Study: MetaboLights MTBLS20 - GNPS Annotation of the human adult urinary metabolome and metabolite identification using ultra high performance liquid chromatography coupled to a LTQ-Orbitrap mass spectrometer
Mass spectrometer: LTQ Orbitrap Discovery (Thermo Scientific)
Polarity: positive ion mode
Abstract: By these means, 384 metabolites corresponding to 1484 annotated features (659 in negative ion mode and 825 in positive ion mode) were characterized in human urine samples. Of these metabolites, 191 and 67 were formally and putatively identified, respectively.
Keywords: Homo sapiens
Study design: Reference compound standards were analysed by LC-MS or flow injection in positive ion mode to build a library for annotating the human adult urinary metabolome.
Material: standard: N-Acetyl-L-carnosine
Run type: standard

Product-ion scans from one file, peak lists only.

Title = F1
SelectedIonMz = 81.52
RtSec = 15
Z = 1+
61.01,100
70.01,17
61.34,14
74.23,12
70.03,11
53.76,10
53.25,9
81.52,9
73.54,9
69.88,8
56.85,8
78.87,8
78.87,7
81.17,7
77.52,7
53.59,7
52.75,7
70.17,6

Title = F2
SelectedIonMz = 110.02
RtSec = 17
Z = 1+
89.51,100
83.00,34
68.99,14
98.51,13
80.53,8
78.00,7
80.53,4

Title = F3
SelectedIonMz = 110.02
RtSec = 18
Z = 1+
89.51,100
83.00,39
68.99,15
98.51,13
78.00,7
80.53,6
89.46,3

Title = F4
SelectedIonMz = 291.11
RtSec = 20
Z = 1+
154.05,100
291.11,13
80.53,11
189.12,11
201.37,7
193.71,4
169.87,4

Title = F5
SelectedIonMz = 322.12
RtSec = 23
322.11,100
189.12,53
201.38,28
193.71,22
304.01,11
201.29,11
193.79,11
189.18,10
322.05,10
201.36,9
193.63,9
189.06,9
165.47,9
184.91,9
322.17,8
86.10,8
86.12,8
316.73,7

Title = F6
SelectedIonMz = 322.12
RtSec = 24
189.12,100
322.11,96
80.53,55
201.37,50
316.79,42
193.71,23
304.01,22
201.29,21
189.07,18
80.52,16
169.87,15
322.17,15
173.88,13
193.79,13
201.36,13
165.47,13
210.39,12
115.13,12

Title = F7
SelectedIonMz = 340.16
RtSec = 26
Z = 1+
322.11,100
322.15,51
156.08,49
189.12,43
294.16,41
80.53,38
201.37,21
337.70,15
165.47,14
316.77,13
110.07,11
201.29,11
176.48,11
169.87,10
316.81,10
215.59,9
189.06,8
227.11,8

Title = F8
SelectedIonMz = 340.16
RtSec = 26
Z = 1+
156.08,100
189.12,97
294.16,82
322.15,81
169.87,34
316.79,33
193.71,32
86.09,30
86.07,26
80.52,24
322.11,22
136.75,21
189.06,20
201.36,19
227.11,19
189.19,18
86.12,18
110.07,18

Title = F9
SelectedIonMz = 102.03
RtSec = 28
61.01,100
81.52,42
80.53,17
70.01,15
80.53,12
86.09,10
86.12,9
80.54,7
86.07,7
90.53,6
61.34,5
80.52,5
51.55,5
63.64,4
70.03,4
73.54,4
86.11,4
67.32,4

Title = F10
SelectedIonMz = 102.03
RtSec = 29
61.01,100
81.52,37
80.53,32
70.01,14
86.09,10
86.07,9
86.12,8
90.53,6
80.52,6
86.05,5
86.10,5
99.29,5
81.00,5
102.41,5
80.54,4
58.65,4
80.54,4
75.74,4

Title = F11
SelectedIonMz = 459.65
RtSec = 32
322.12,100
189.12,58
201.37,37
337.69,21
397.08,19
459.63,18
316.77,13
304.02,11
201.29,11
189.06,11
136.75,10
204.28,10
169.87,9
189.19,9
201.46,9
201.35,8
193.71,7
189.01,7

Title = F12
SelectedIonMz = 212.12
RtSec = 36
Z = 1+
212.12,100
189.12,70
201.37,57
169.87,21
80.53,21
86.07,17
201.46,17
201.29,16
195.09,15
86.09,15
193.71,14
189.07,14
119.06,14
189.18,13
115.13,11
201.35,11
86.12,11
154.59,9

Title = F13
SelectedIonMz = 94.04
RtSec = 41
73.53,100
67.02,41
80.53,31
82.54,19
80.52,18
80.54,15
53.02,13
86.12,12
62.02,9
79.20,9
86.07,8
86.12,7
86.07,7
86.10,6
66.48,6
78.87,6
86.53,6
91.64,6

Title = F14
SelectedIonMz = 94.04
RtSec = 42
73.53,100
80.53,57
80.53,35
67.02,33
82.54,21
86.11,14
86.09,14
53.02,12
80.98,12
86.07,11
62.02,11
80.52,10
56.12,8
84.43,8
86.48,8
79.20,7
74.94,6
86.08,6

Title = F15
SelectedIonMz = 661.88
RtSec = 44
189.12,100
322.10,91
201.37,63
337.70,47
397.14,33
661.90,30
473.39,21
655.21,21
189.19,21
259.75,20
316.82,20
540.54,19
316.75,18
201.46,17
189.06,17
459.64,17
397.09,17
643.21,16

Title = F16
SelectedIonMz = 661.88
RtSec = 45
322.12,100
189.12,66
459.64,56
337.70,34
661.88,32
316.76,28
201.38,25
397.07,21
316.83,18
553.07,17
193.71,16
397.16,15
259.75,13
189.19,12
643.23,11
322.18,11
540.48,11
215.59,11

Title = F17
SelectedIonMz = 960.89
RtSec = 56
322.11,100
459.64,17
397.08,16
661.87,15
643.23,14
960.83,12
540.50,10
322.15,10
304.03,9
337.70,9
316.75,8
429.38,7
584.46,6
302.98,6
473.38,6
357.96,5
961.04,5
422.02,4

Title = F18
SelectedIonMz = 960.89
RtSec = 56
322.12,100
661.88,38
459.64,27
397.11,26
960.85,24
643.25,18
316.78,17
322.17,16
524.55,11
322.06,11
739.68,10
397.31,10
280.12,10
584.46,10
774.83,9
429.39,9
258.55,9
303.97,9

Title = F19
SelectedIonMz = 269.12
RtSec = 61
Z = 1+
156.08,100
251.11,61
223.12,38
110.07,23
80.53,21
189.13,13
169.87,13
86.09,10
201.38,9
86.11,9
201.36,7
86.07,7
269.12,6
193.71,6
241.54,5
80.52,4
154.58,4
136.76,4

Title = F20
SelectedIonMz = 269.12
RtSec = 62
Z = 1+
156.08,100
251.11,59
223.12,38
80.53,29
110.07,22
201.37,19
169.87,13
189.12,13
86.09,11
86.07,9
193.70,9
86.11,9
80.54,7
201.29,6
176.48,5
80.52,5
193.63,5
135.12,5

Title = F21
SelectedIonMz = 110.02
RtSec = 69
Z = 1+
89.51,100
83.00,38
68.99,14
98.51,13
78.00,8
80.53,8
86.09,4
86.07,4

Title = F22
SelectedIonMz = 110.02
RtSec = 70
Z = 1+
89.51,100
83.00,39
80.53,15
98.51,14
68.99,14
78.00,8
86.07,4

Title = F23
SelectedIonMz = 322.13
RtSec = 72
322.12,100
189.12,49
169.87,27
316.79,20
201.37,20
193.71,11
165.47,11
189.17,9
193.63,7
215.59,7
210.41,7
86.12,6
280.13,6
241.54,6
146.12,6
189.02,6
163.81,6
106.77,5

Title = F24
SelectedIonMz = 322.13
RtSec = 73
322.13,100
189.12,37
80.53,27
316.79,21
316.75,14
201.37,14
165.47,13
304.04,11
86.12,11
169.87,9
204.28,9
322.17,9
184.92,8
189.06,8
138.32,8
86.07,7
225.16,7
86.09,7

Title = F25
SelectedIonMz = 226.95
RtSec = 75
189.13,100
189.10,74
80.53,54
86.07,22
201.37,21
169.87,21
189.07,21
86.09,20
80.52,18
193.71,16
193.79,15
176.48,13
80.54,13
189.20,12
215.59,11
53.76,10
210.40,10
165.47,10

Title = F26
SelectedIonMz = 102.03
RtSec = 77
61.01,100
80.53,34
81.52,33
70.01,15
78.08,8
67.32,7
61.34,7
86.10,7
86.07,6
53.76,5
66.61,5
72.80,5
102.41,5
56.13,4
97.81,4
73.54,4
81.28,4
81.00,4

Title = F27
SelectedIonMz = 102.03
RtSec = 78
61.01,100
80.53,44
81.52,37
86.09,16
70.01,13
86.07,12
86.12,12
58.65,6
66.61,5
51.55,5
67.41,5
84.42,4
86.05,4
86.47,4
81.28,4
67.32,4
89.49,4
62.60,4

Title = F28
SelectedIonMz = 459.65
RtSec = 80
322.12,100
189.12,56
201.37,34
169.87,21
459.64,18
397.13,15
337.70,13
201.29,12
189.05,10
316.78,10
189.19,10
215.60,9
304.04,9
204.29,9
201.46,9
215.63,9
328.75,8
304.07,8

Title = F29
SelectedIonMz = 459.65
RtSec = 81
322.12,100
189.13,49
201.37,24
316.76,19
459.63,19
193.71,18
316.81,13
165.47,13
397.12,12
169.87,10
189.06,10
136.75,9
304.07,8
337.69,8
304.02,8
189.18,8
201.29,8
193.63,8

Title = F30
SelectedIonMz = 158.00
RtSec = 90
80.53,100
116.98,51
158.00,47
80.52,18
86.11,17
86.09,15
106.99,13
86.09,13
86.07,11
124.52,11
136.75,10
86.07,10
84.42,10
67.32,9
115.14,9
73.54,9
136.76,8
107.34,8

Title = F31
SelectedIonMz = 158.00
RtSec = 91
80.53,100
116.98,44
136.75,27
80.54,16
56.12,15
86.11,13
138.32,12
74.23,10
86.47,10
86.12,9
86.07,9
53.76,9
106.99,9
85.72,9
81.00,8
131.14,7
70.65,7
84.42,7

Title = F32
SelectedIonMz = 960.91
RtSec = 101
322.11,100
960.96,28
459.63,16
316.74,15
337.69,13
961.17,13
739.67,13
316.79,12
661.87,12
322.05,11
540.57,10
397.16,9
397.28,9
584.43,9
397.06,8
397.18,8
304.22,7
643.31,6

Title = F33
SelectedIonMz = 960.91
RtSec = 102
322.12,100
661.91,19
961.02,18
961.16,16
960.91,15
337.69,13
397.12,12
316.74,11
524.56,10
553.00,10
459.62,9
459.68,8
397.37,7
774.80,7
541.91,7
280.13,7
397.21,7
473.42,7

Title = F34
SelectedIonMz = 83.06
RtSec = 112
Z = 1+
80.53,100
80.53,21
63.64,11
80.98,11
81.28,10
67.32,9
75.74,9
52.60,8
83.39,7
81.01,7

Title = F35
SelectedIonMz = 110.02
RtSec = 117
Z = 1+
89.51,100
83.00,37
98.51,13
68.99,12
80.53,11
78.00,7
86.07,3

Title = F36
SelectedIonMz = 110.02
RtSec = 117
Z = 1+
89.51,100
83.00,37
68.99,14
98.51,13
78.00,8
80.53,7
86.09,5
86.11,4
80.53,4
86.07,4

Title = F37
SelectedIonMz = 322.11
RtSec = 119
322.11,100
189.12,52
169.87,22
316.80,18
165.47,16
201.38,14
86.09,12
86.07,12
193.70,11
201.36,11
189.05,10
215.59,9
189.18,9
304.02,8
225.17,8
322.16,7
193.63,7
184.93,6

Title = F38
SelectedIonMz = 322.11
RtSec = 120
322.11,100
189.12,31
316.79,19
169.87,16
201.38,12
86.07,11
86.09,10
193.70,9
136.75,9
201.36,8
304.02,8
189.18,7
193.78,7
189.06,7
303.99,7
176.49,6
259.75,6
197.04,6
